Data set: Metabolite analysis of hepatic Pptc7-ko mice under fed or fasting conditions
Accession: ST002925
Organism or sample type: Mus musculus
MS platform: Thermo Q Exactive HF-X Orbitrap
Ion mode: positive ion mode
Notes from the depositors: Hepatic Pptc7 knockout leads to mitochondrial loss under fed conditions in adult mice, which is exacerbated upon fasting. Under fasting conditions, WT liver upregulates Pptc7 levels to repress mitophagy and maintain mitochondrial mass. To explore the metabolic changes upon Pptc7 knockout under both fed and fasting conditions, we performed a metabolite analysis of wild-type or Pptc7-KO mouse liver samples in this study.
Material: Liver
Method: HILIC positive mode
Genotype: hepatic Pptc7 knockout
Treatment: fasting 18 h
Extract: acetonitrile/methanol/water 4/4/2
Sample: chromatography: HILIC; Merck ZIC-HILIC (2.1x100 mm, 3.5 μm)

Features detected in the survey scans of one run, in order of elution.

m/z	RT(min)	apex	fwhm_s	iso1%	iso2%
105.068	9.75	3.1e5	5	-	-
214.038	9.77	2.8e5	5	-	-
115.765	9.77	2.5e5	3	-	-
116.378	9.77	2.5e5	3	-	-
160.034	9.78	2.1e6	5	6	-
157.097	9.78	1.2e6	5	7	-
255.065	9.78	6.5e5	6	-	-
298.107	9.78	3.7e5	3	-	-
277.047	9.78	3.3e5	6	-	-
778.516	9.79	8.7e5	6	50	-
227.007	9.79	6.7e5	5	-	-
228.086	9.79	6.5e5	5	9	-
179.118	9.79	4.9e5	18	15	-
418.280	9.79	4.0e5	3	-	-
686.439	9.79	3.8e5	34	31	-
220.999	9.79	2.6e5	3	-	-
169.986	9.81	5.3e5	3	-	-
191.040	9.81	2.7e5	11	-	-
114.067	9.82	8.8e5	20	5	-
721.507	9.84	1.6e6	12	47	14
234.077	9.84	9.9e5	8	9	-
155.043	9.84	9.0e5	5	-	-
766.517	9.84	6.5e5	3	44	-
145.097	9.84	6.3e5	5	-	-
221.003	9.84	5.2e5	6	-	-
211.012	9.84	4.2e5	10	-	-
400.342	9.84	3.5e5	23	24	-
132.066	9.84	3.5e5	5	-	-
255.145	9.84	3.0e5	3	-	-
254.080	9.84	2.7e5	3	-	-
80.050	9.84	2.6e5	8	-	-
372.238	9.85	2.8e6	5	19	3
143.082	9.85	2.0e6	5	6	-
173.092	9.85	3.9e5	8	-	-
426.358	9.85	3.6e5	27	25	-
304.175	9.85	2.9e5	5	-	-
288.253	9.85	2.7e5	23	-	-
298.165	9.85	2.7e5	6	-	-
123.055	9.86	1.4e6	8	6	-
406.132	9.86	3.3e5	7	-	-
